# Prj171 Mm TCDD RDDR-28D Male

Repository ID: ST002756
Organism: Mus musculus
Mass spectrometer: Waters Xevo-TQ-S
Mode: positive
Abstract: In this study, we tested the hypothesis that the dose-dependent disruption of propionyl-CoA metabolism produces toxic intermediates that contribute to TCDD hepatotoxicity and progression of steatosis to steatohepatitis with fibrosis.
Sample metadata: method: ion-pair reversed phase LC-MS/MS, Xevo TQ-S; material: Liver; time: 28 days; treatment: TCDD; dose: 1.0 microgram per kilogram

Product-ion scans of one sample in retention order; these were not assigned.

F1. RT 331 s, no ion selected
idx,m/e,rel. int.
1,150.100,786
2,156.100,999
3,194.000,18

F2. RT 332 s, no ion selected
idx,m/e,rel. int.
1,150.100,809
2,156.100,999
3,194.000,18

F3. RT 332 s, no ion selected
idx,m/e,rel. int.
1,150.100,882
2,156.100,999
3,194.000,17

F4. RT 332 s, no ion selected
idx,m/e,rel. int.
1,150.100,919
2,156.100,999
3,194.000,16

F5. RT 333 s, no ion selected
idx,m/e,rel. int.
1,150.100,999
2,156.100,978
3,208.000,14

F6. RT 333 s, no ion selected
idx,m/e,rel. int.
1,150.100,929
2,156.100,999
3,194.000,34
4,208.000,13

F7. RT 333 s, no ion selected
idx,m/e,rel. int.
1,150.100,958
2,156.100,999
3,194.000,26

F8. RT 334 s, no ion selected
idx,m/e,rel. int.
1,150.100,943
2,156.100,999
3,194.000,15
4,208.000,26

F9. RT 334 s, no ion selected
idx,m/e,rel. int.
1,150.100,853
2,156.100,999
3,208.000,18

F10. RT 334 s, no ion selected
idx,m/e,rel. int.
1,150.100,864
2,156.100,999
3,194.000,19

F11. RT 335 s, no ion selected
idx,m/e,rel. int.
1,150.100,922
2,156.100,999
3,194.000,22

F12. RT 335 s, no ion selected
idx,m/e,rel. int.
1,150.100,921
2,156.100,999
3,194.000,20
4,208.000,16
